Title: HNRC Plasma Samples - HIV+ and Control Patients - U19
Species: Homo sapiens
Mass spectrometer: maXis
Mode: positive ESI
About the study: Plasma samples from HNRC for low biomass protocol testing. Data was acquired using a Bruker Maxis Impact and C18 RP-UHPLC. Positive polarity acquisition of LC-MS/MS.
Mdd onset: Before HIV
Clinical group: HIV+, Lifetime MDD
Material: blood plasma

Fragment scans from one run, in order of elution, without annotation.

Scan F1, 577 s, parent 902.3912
885.358/1000;886.368/631;887.369/481;767.305/385;242.852/237;808.327/174;284.814/171

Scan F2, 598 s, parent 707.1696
707.170/1000;357.069/75;355.071/64;299.066/60;356.076/55;223.064/44;301.062/40;431.090/40;361.029/35;360.026/30;285.013/29;358.072/29;359.031/29;225.056/27;282.055/24;372.102/23;287.010/21;430.091/19;373.097/18;343.016/18;224.063/17;226.046/17

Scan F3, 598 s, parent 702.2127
355.071/1000;223.064/444;359.029/434;299.062/423;356.071/399;285.010/375;371.102/233;429.088/231;357.069/202;281.051/180;360.028/148;300.062/136;149.046/134;341.020/119;225.045/113;372.106/100;267.001/96;430.090/90;224.064/90;297.084/87;431.091/72;282.053/67

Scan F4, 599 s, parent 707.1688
707.168/1000;357.069/151;355.070/88;223.065/82;356.072/82;301.063/64;299.065/58;361.029/52;225.060/43;358.067/42;287.010/39;359.027/34;431.086/33;360.032/31;300.064/30;373.101/29;286.011/28;224.065/27;285.009/24;149.047/23;167.056/22;371.102/22

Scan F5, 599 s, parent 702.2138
355.071/1000;359.029/522;299.062/461;223.064/378;356.071/333;285.011/323;429.089/230;371.103/214;360.031/158;357.069/156;341.017/153;281.050/140;300.062/131;430.086/117;225.045/103;297.082/98;167.056/98;372.107/94;301.058/84;361.026/84;73.046/79;286.011/76

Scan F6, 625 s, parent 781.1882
781.188/1000;357.068/217;355.070/148;356.071/136;299.062/126;361.028/87;373.098/80;223.065/72;360.031/68;301.060/60;371.102/58;430.089/54;431.087/52;224.065/50;300.061/46;359.031/42;282.052/40;372.101/40;343.018/36;429.089/36;286.011/36;281.049/36

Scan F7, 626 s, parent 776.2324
355.071/1000;356.072/352;223.064/351;299.062/327;371.100/313;359.029/299;285.011/204;429.088/197;357.069/152;360.029/137;297.083/135;225.044/130;372.102/114;300.062/111;281.052/107;149.046/103;361.027/93;430.087/85;445.119/84;301.058/83;373.093/81;341.015/72

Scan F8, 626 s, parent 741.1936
299.062/1000;359.028/437;415.039/392;239.094/375;149.045/322;281.052/294;167.056/270;300.063/270;225.046/238;360.030/237;147.066/200;341.018/185;344.974/173;301.058/161;221.083/152;355.074/144;429.086/143;73.046/140;361.026/130;282.053/90;285.007/84;416.036/81

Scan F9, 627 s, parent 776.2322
355.070/1000;359.030/434;299.063/426;356.071/333;371.100/278;223.064/259;357.069/238;285.010/214;225.044/199;429.090/178;360.028/141;281.051/128;300.061/118;341.016/113;297.081/104;361.030/93;372.100/90;373.092/90;267.002/80;149.045/80;430.088/79;445.121/79

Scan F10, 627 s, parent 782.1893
782.186/1000;357.069/119;356.070/104;287.011/84;355.069/84;361.027/82;285.012/74;281.051/66;372.106/56;358.073/55;343.016/52;300.065/49;301.046/46;223.064/40;373.100/40;359.073/38;299.060/37;374.106/36;359.025/35;302.070/35;268.994/33;431.093/33

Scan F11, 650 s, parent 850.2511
355.071/1000;371.103/390;356.072/368;359.031/318;299.063/288;429.089/268;223.065/235;357.069/214;285.011/185;372.100/146;281.054/134;445.120/112;341.020/108;430.092/89;373.093/88;360.029/87;415.039/77;225.043/75;358.069/75;431.086/58;297.081/58;300.067/58

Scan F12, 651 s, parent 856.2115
856.209/1000;357.068/758;356.071/715;355.072/593;373.100/271;299.065/269;361.026/268;358.071/251;371.103/217;359.067/184;359.029/182;372.101/164;223.063/164;432.088/158;225.058/156;285.013/149;300.064/144;431.086/139;360.029/138;281.051/134;167.054/122;301.058/117

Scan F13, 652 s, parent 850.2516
355.071/1000;371.101/377;299.063/344;356.072/325;359.030/321;429.090/232;223.066/231;357.069/184;285.010/168;372.103/139;341.020/119;445.120/111;281.052/106;300.063/99;360.030/86;373.095/83;297.083/82;430.090/76;361.027/71;225.046/65;149.044/62;431.088/56

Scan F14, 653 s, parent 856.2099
357.069/1000;856.207/908;355.072/770;356.072/735;358.070/338;359.027/337;361.029/326;299.063/300;373.101/259;223.065/224;431.087/223;300.063/223;430.089/213;372.103/193;371.099/190;286.009/188;301.055/188;360.031/182;429.091/179;359.067/167;287.012/151;281.052/139

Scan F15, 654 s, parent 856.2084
357.069/1000;856.205/960;356.074/734;355.071/679;358.070/458;373.100/442;301.061/425;299.062/406;371.099/306;361.026/299;431.091/288;432.091/272;359.031/270;223.065/228;300.067/208;374.097/199;343.017/192;429.092/190;225.047/184;286.008/178;360.032/154;430.084/154

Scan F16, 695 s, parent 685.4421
685.437/1000;683.437/58;683.573/55;267.124/53;463.972/48

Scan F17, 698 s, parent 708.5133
607.395/1000;551.330/686;663.453/577;495.268/473;608.391/462;552.339/301;496.272/275;664.461/233;439.204/131;609.395/98;665.446/80;115.964/67;237.112/60;553.332/53;188.029/50;607.326/47

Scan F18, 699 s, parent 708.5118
551.331/1000;607.390/978;663.454/879;495.269/660;608.396/517;552.333/414;664.458/375;496.270/280;439.206/200;553.336/122;609.396/110;665.467/56;440.203/55;551.253/46;497.277/46;705.518/44;132.987/44;495.210/42;706.153/41;123.042/32;148.984/31

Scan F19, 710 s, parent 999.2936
355.071/1000;371.099/783;356.072/552;299.064/416;429.092/386;359.031/329;445.124/287;341.022/191;357.067/182;446.121/181;430.088/177;373.097/172;372.100/158;223.065/154;281.052/143;285.006/133;239.097/131;360.033/117;447.121/112;301.060/105;503.104/100;415.045/94

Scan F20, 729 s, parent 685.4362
685.437/1000;226.950/61;158.966/48;216.924/41;123.042/36;315.189/34;683.418/33;237.113/32;132.990/31;351.167/31;137.052/30;207.100/28;133.983/27;419.004/27;353.054/27;64.974/26;207.030/26

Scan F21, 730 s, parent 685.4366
685.435/1000;90.975/59;359.027/51;216.925/50;226.946/46;385.186/41;429.091/38;683.628/36;197.078/32;211.096/30;175.007/28;218.921/28

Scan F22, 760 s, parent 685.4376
685.437/1000;226.953/127;158.963/109;132.985/77;191.027/45;90.979/42;276.948/38;683.430/37;171.017/37;279.159/33;352.904/33;184.981/32

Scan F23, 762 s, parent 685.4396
685.435/1000;158.963/99;175.034/87;226.956/74;134.018/45;156.989/44;147.001/41;162.016/39;181.082/39;216.924/39;90.976/38;218.923/35

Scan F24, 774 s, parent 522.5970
522.600/1000;184.982/174;80.947/129;158.967/103;147.003/102;226.952/91;90.976/90;237.110/78;277.135/63;519.371/63;216.924/61;209.082/60;123.042/58;162.998/58;317.176/58;193.083/55

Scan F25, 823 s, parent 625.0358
622.029/1000;623.031/191;540.006/122;477.991/43;558.017/39

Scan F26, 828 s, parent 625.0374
622.029/1000;623.032/192;540.006/115;477.990/45;558.017/38

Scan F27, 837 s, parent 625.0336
622.029/1000;623.032/184;540.006/117;477.989/50;558.016/38
